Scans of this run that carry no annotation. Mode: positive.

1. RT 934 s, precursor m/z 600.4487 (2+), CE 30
20-100% | 87.044	115.075	117.091	175.133	233.175
0-20% | 89.060	97.422	97.429	99.081	101.060	101.096	108.086	118.095	133.087	150.279	157.122	204.154	237.076	262.197	291.217	295.709	347.441	407.304	427.124	487.061	583.425	771.641	950.697	1196.226

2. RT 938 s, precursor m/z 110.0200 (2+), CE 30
20-100% | 50.347	84.703	146.970	162.796

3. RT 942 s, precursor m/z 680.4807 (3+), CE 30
20-100% | 383.141	439.204	495.267	551.329	607.389	663.454	664.460
0-20% | 175.133	193.050	233.175	237.075	440.207	496.272	552.332	608.397	680.487	771.711

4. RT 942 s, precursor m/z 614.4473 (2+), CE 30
20-100% | 87.044	89.060	97.424	101.060	115.076	117.091	131.071	175.133	233.175
0-20% | 98.608	99.080	130.121	133.086	133.469	152.067	157.123	199.626	280.469	308.660	393.825	567.525	775.246	793.480	793.637

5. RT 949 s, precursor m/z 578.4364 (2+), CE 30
20-100% | 87.044	99.081	108.086	115.075	117.091	157.122	175.133	233.175	291.218
0-20% | 81.070	87.835	97.065	97.424	101.096	118.095	137.107	204.154	233.674	241.688	251.187	262.196	309.227	349.259	367.268	407.300	525.427	783.354

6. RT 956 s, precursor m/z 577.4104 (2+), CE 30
20-100% | 87.044	117.091
0-20% | 81.070	94.863	97.428	99.081	101.096	115.075	133.086	137.327	157.122	163.097	163.814	175.133	203.127	233.174	255.686	259.871	291.217	372.032	395.260	577.411

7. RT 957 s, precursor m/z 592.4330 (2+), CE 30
20-100% | 87.044	115.075	117.091	175.133	233.175
0-20% | 87.378	97.422	97.429	97.540	99.081	125.887	157.122	203.127	222.880	261.167	271.879	284.706	288.520	453.803	592.432	595.037	615.276	771.620	771.764	781.367	789.555	1172.190

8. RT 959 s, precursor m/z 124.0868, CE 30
20-100% | 71.375	80.029	88.171	91.920	94.316	115.750

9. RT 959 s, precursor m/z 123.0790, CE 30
20-100% | 59.632	62.069	66.588	70.148	87.094

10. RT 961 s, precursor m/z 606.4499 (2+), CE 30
20-100% | 87.044	97.065	97.423	115.075	117.091	175.132	233.174
0-20% | 89.060	91.687	99.080	99.831	101.096	133.086	157.122	164.919	173.116	211.659	240.681	262.196	269.701	291.217	298.721	326.381	430.395	570.352	723.582	830.182	906.662

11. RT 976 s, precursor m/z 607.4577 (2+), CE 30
20-100% | 87.044	99.081	108.086	115.075	117.091	157.123	175.133	233.175	291.217
0-20% | 88.047	97.421	97.427	101.096	118.094	137.107	159.138	166.128	204.154	212.667	233.677	241.688	262.195	270.710	299.730	309.226	320.238	349.258	367.268	407.300	425.311	465.343	590.429	598.947	599.443	771.614	906.660

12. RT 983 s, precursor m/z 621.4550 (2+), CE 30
20-100% | 87.044	97.424	115.076	117.091	175.133
0-20% | 99.008	99.080	101.096	122.719	157.122	199.848	229.439	230.777	233.175	235.132	284.708	291.217	335.511	375.492	417.338	442.859	465.343	540.478	548.295	554.095	617.946	1198.260

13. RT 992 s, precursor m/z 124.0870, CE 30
20-100% | 52.494	52.545	60.810	61.667	71.312	77.461	85.223	90.508	97.426	98.463	101.953	119.947

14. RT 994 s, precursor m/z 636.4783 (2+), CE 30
20-100% | 115.075	117.091	157.123	175.133	233.176
0-20% | 89.132	97.065	97.421	97.428	99.081	99.233	101.096	108.086	118.094	173.118	191.206	233.197	241.688	262.194	270.708	291.217	352.227	407.299	411.561	771.564	787.536	983.818	1140.454	1233.587

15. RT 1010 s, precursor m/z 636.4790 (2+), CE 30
20-100% | 97.423	99.080	108.086	115.075	117.091	175.133	233.175	291.216
0-20% | 95.371	101.096	119.753	153.229	157.123	160.887	167.077	173.116	176.136	200.589	204.153	212.667	237.945	241.688	262.196	270.710	299.732	310.231	349.258	349.762	367.268	386.792	407.302	425.313	429.099	465.340	627.961	964.695

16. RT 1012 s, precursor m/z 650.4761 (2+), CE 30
20-100% | 97.427	99.081	115.075	117.091	157.123	175.133	227.200	233.175	291.216
0-20% | 97.065	100.369	101.096	108.086	166.945	176.136	189.224	255.686	262.196	279.180	284.707	325.923	385.808	395.264	650.469	766.177	771.511	964.694	1008.604

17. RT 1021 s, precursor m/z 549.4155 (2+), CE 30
20-100% | 89.060	97.427	133.086	177.112	540.902	541.403
0-20% | 83.309	85.101	87.044	97.034	108.972	124.081	152.832	157.078	188.854	221.139	229.651	243.151	341.338	391.239	406.249	414.760	531.707	549.415	611.276	771.987	963.006

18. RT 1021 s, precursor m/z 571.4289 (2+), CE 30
20-100% | 89.060	133.086	177.112	562.916	563.420
0-20% | 85.101	97.425	117.091	161.461	180.630	199.126	221.138	251.664	426.321	428.261	436.777	437.281	571.431	624.505

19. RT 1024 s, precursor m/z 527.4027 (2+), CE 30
20-100% | 89.060	97.423	133.086	384.237	518.889
0-20% | 73.029	84.873	85.101	87.044	88.137	90.063	92.818	97.429	102.068	104.943	107.070	111.117	113.943	130.965	156.570	177.112	263.075	281.367	384.737	392.750	393.251	519.393	532.002	615.735	741.926	770.014	772.030	833.794

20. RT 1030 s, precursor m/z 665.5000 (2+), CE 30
20-100% | 97.427	99.080	115.075	117.091	157.122	175.133	233.175
0-20% | 97.065	97.419	101.096	105.193	108.086	114.398	133.085	137.106	159.138	193.050	204.154	215.165	234.178	241.688	262.196	270.709	291.217	299.728	335.733	349.259	407.303	408.306	425.312	436.285	454.251	455.666	582.651	656.984	771.661

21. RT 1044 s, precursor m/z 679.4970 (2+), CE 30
20-100% | 97.425	99.080	115.075	117.091	157.122	175.133	233.175	291.217	679.495
0-20% | 101.096	116.254	133.086	159.138	176.138	203.128	215.164	218.365	221.138	241.688	255.686	262.196	270.709	284.706	288.551	299.731	313.727	349.260	395.262	407.302	643.441	683.125	916.662	918.668	992.698	1050.234	1151.785

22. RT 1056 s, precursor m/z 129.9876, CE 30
20-100% | 52.437	57.333	62.050	63.458	63.769	67.802	71.015	88.418	97.425	100.370

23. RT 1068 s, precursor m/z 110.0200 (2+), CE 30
20-100% | 51.473	51.768	63.782	93.178	94.138	102.922	128.001	129.585	151.148	163.669	173.495

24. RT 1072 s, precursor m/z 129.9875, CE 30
20-100% | 67.861	97.422	97.428
0-20% | 76.472	99.984	113.501

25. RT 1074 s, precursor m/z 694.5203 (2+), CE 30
20-100% | 115.075	117.091	157.122	175.133	233.175	270.709	291.217
0-20% | 97.065	97.423	99.080	101.096	108.086	110.036	116.079	133.086	137.107	159.138	177.111	193.049	204.152	206.057	237.078	241.688	262.196	271.210	281.102	299.729	328.751	349.260	357.769	367.269	407.296	465.342	686.513	912.480	1055.676

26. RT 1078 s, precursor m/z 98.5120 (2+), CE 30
20-100% | 55.913	61.623	67.809	70.026	72.937	81.070	83.867	86.108	105.947	110.130	117.803	142.471

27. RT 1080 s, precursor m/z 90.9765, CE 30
20-100% | 50.807	65.194	65.717	66.139	69.987	72.720	88.004	89.254

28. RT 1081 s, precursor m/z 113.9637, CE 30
20-100% | 63.566	68.466	69.782	97.424

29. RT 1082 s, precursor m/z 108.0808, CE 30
20-100% | 62.520	65.892	80.783	85.257	95.707

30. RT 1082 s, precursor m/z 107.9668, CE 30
20-100% | 55.293	69.326	97.426

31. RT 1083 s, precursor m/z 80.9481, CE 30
20-100% | 80.948
0-20% | 54.035	62.934

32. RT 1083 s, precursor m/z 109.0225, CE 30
20-100% | 62.728	70.658	92.724

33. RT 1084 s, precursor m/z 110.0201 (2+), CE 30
20-100% | 86.876	113.883	126.427	141.721	142.943

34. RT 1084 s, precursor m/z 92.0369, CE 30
20-100% | 52.019	59.931	89.002
0-20% | 90.001

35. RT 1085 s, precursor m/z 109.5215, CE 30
20-100% | 50.401	50.549	53.900	63.794	64.252	73.638	90.959	95.386

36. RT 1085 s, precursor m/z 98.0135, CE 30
20-100% | 56.943	57.935	72.938	87.004	90.948
0-20% | 55.935	70.056	96.009

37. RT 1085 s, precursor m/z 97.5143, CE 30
20-100% | 55.935	56.943	72.938	90.948
0-20% | 55.055	56.965	57.935	71.930	71.941	77.999	81.070	86.007	87.004	96.009

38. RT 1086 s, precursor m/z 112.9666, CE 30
20-100% | 51.101	57.406	83.507

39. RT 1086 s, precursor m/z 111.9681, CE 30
20-100% | 51.126	80.975	90.990	97.425

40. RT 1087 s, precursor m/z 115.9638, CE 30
20-100% | 55.323	64.400	66.848	67.752	69.115	69.118	76.369	78.618	81.615	94.540	97.424	101.360

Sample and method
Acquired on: Thermo Scientific Q Exactive Plus
